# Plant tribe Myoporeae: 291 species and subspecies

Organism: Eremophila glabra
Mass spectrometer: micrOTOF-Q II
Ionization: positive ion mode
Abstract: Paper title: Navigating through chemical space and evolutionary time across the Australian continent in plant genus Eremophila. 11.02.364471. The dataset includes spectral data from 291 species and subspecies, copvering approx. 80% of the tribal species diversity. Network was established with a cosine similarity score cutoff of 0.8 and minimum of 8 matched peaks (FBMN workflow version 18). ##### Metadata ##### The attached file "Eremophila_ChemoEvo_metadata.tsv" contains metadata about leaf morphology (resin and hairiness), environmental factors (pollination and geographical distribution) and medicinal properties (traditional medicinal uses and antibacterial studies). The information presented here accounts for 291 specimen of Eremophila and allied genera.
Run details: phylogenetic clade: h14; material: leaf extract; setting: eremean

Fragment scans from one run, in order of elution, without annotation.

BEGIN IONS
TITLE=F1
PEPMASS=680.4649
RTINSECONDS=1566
495.2619 35
551.3228 118
551.4321 50
552.3286 33
607.4009 340
608.4015 172
609.4100 44
663.4521 999
664.4611 372
665.4636 142
665.6078 37
END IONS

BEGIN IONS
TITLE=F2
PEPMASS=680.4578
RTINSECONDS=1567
551.3231 85
607.3898 322
608.3970 142
609.4055 31
663.4491 999
663.6540 42
664.4556 385
665.4622 85
END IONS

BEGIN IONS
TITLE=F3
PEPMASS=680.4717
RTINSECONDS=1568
439.2933 33
551.3295 110
552.3406 36
607.3922 365
608.3913 203
663.4513 999
663.6715 40
664.4537 504
665.4609 142
665.5969 38
END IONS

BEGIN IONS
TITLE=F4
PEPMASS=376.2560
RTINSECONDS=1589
208.1477 57
209.1272 122
292.2111 64
293.1898 89
302.1824 94
302.2299 70
303.2159 46
376.2596 999
END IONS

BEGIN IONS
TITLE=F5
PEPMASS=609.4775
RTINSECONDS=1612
165.0913 999
166.0948 121
177.0876 95
181.1202 218
181.1512 115
182.1263 82
189.0878 71
217.1177 72
345.2623 61
427.3504 68
428.4036 59
429.3925 54
430.3364 63
609.4757 55
END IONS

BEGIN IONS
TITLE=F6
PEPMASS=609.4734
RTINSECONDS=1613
111.0505 51
165.0919 999
166.1036 104
177.0868 46
177.1205 60
181.1221 288
182.1249 61
218.1324 53
325.2318 55
328.2359 45
399.3029 71
427.3452 95
428.3837 49
429.3885 69
END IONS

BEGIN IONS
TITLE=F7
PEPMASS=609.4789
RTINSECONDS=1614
83.0908 42
139.1379 44
163.1121 61
165.0919 999
166.0944 164
181.1198 334
182.1282 54
191.1184 48
203.1295 47
217.1318 98
272.1885 42
344.1889 40
427.3574 93
429.3711 74
429.4456 59
591.4693 45
END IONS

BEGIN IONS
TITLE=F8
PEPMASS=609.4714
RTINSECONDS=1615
163.1160 38
165.0918 999
166.0964 239
181.1236 383
182.1233 59
203.1118 46
217.1201 79
302.2670 44
311.3214 44
345.2022 52
427.3562 109
428.3655 44
429.3571 100
444.3797 42
END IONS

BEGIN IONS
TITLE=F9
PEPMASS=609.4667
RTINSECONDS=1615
81.0729 35
127.1389 39
165.0903 999
166.0972 129
181.1220 302
182.1227 70
193.1893 31
205.1242 69
217.1247 91
345.2389 36
385.2519 36
427.3542 73
428.3576 70
428.4041 37
429.3750 164
430.3756 31
END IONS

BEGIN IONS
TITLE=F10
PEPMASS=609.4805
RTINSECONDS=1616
111.0433 66
135.1169 35
137.1412 43
141.1719 33
163.1113 48
163.1383 45
165.0910 999
166.0987 183
181.1226 495
182.1241 80
205.1203 39
217.1203 76
287.2160 36
385.2709 45
427.3521 82
427.4340 36
429.3736 77
430.3629 39
591.5685 36
END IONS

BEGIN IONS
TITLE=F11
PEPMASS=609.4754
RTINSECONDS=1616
97.0806 38
111.0443 33
135.1205 45
165.0903 999
165.1686 67
166.0971 93
176.0777 36
177.0880 59
181.1256 297
182.1274 39
203.1098 39
205.1264 43
217.1202 125
231.1171 40
357.2197 34
427.3808 99
427.4509 36
428.3609 45
429.3636 119
END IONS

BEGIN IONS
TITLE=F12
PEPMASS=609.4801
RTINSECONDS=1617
113.1360 38
123.1189 37
163.1122 43
165.0924 999
166.0906 137
179.1049 39
181.1229 383
182.1262 32
217.1197 50
345.2007 31
385.2347 31
427.3523 108
428.3561 67
429.3643 79
430.3539 53
591.4572 31
END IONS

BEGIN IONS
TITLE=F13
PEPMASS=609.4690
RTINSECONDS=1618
165.0912 999
166.0993 67
175.0733 36
181.1205 266
182.1326 37
203.0994 41
217.1183 44
409.3659 32
427.3708 105
428.3476 34
429.3651 100
429.4212 71
END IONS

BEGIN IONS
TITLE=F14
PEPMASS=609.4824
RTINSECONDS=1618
83.0839 33
111.0593 31
165.0911 999
166.0939 111
181.1239 287
182.1248 38
189.1206 37
217.1197 79
345.2788 40
357.2101 58
385.2313 32
427.3477 50
429.3719 116
430.3785 41
609.4805 61
END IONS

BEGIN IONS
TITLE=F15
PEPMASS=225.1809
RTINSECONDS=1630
81.0485 54
95.0620 600
96.0662 117
110.0860 80
121.0796 78
137.1090 51
138.1250 58
151.1223 75
207.1843 999
208.1915 98
END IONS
